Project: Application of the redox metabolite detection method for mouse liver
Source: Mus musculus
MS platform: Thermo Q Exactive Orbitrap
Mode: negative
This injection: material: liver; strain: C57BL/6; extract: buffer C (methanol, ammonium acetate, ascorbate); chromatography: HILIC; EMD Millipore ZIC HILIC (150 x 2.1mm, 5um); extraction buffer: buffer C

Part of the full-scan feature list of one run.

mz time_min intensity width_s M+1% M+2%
198.918 10.72 1.5e5 20 - -
261.038 10.72 1.0e5 10 - -
456.847 10.72 3.3e4 18 - -
127.040 10.72 3.3e4 153 - -
116.983 10.72 3.0e4 11 - -
111.045 10.72 2.9e4 112 - -
404.060 10.72 2.5e4 9 - -
260.892 10.72 2.5e4 20 - -
602.143 10.72 2.3e4 15 - -
157.051 10.72 2.2e4 15 - -
410.063 10.72 2.1e4 39 - -
304.992 10.72 2.1e4 11 - -
328.938 10.75 1.4e5 21 11 -
467.045 10.75 1.1e5 14 17 -
221.060 10.75 7.1e4 13 - -
533.206 10.75 5.2e4 8 - -
149.097 10.75 3.7e4 153 - -
153.092 10.75 3.3e4 59 - -
312.978 10.75 3.2e4 15 - -
377.014 10.75 2.8e4 13 - -
123.009 10.75 2.8e4 22 - -
274.141 10.75 2.6e4 15 - -
387.010 10.79 1.4e5 14 10 9
135.024 10.79 8.8e4 18 - -
473.170 10.79 5.5e4 28 - -
446.933 10.79 5.0e4 15 - -
506.969 10.79 4.2e4 12 - -
424.951 10.79 3.3e4 12 - -
519.190 10.79 3.2e4 28 - -
549.063 10.79 3.1e4 12 - -
288.120 10.79 2.2e4 15 - -
406.032 10.81 4.9e4 19 - -
199.001 10.82 7.3e4 18 - -
408.993 10.82 6.9e4 13 - -
238.911 10.82 5.1e4 25 - -
489.027 10.82 3.5e4 12 - -
114.020 10.82 3.4e4 55 - -
440.916 10.82 3.0e4 10 - -
468.915 10.82 2.8e4 20 - -
173.082 10.82 2.6e4 26 - -
149.061 10.82 2.3e4 22 - -
341.109 10.84 5.4e4 22 - -
346.948 10.84 5.0e4 16 - -
383.120 10.84 2.7e4 22 - -
437.019 10.86 1.5e5 13 16 -
152.986 10.86 1.3e5 20 - -
135.035 10.86 1.2e5 24 - -
348.956 10.86 9.9e4 22 - -
135.034 10.86 9.4e4 24 - -
519.037 10.86 8.7e4 10 - -
503.162 10.86 8.3e4 19 - -
96.977 10.86 7.3e4 26 - -
579.075 10.86 3.7e4 8 - -
119.035 10.86 2.4e4 66 - -
505.041 10.86 2.4e4 12 - -
284.954 10.86 2.3e4 19 - -
544.910 10.86 2.2e4 15 - -
160.962 10.86 2.2e4 11 - -
154.062 10.86 2.1e4 18 - -
252.924 10.86 2.1e4 23 - -
75.009 10.90 1.6e5 26 - -
157.012 10.90 1.5e5 22 - -
387.118 10.90 1.1e5 12 16 -
415.037 10.90 1.1e5 18 - -
212.033 10.90 1.0e5 15 - -
456.993 10.90 1.0e5 13 14 -
459.001 10.90 6.2e4 13 23 -
379.033 10.90 5.9e4 20 - -
381.049 10.90 5.4e4 4 - -
72.993 10.90 5.3e4 44 - -
535.037 10.90 4.9e4 19 20 -
286.060 10.90 4.3e4 7 - -
203.067 10.90 4.3e4 15 - -
123.056 10.90 3.4e4 20 - -
342.939 10.90 3.3e4 18 - -
307.048 10.90 3.2e4 13 - -
166.023 10.90 3.1e4 15 - -
390.955 10.90 3.0e4 21 - -
452.984 10.90 2.8e4 11 - -
279.053 10.90 2.8e4 14 - -
141.019 10.90 2.7e4 37 - -
606.076 10.90 2.6e4 3 - -
425.130 10.90 2.6e4 20 - -
556.979 10.90 2.5e4 8 - -
179.989 10.90 2.2e4 28 - -
319.044 10.93 1.1e5 13 11 -
453.021 10.93 5.7e4 12 - -
207.007 10.93 2.9e4 11 - -
199.134 10.93 2.5e4 11 - -
555.109 10.93 2.5e4 13 - -
163.113 10.93 2.5e4 15 - -
112.999 10.93 2.4e4 28 - -
239.202 10.93 2.4e4 22 - -
164.057 10.93 2.3e4 18 - -
135.024 10.97 1.1e5 13 - -
263.475 10.97 9.7e4 18 36 -
795.056 10.97 5.6e4 13 - -
253.086 10.97 3.8e4 15 - -
522.042 10.97 3.8e4 14 - -
194.082 10.97 3.7e4 81 - -
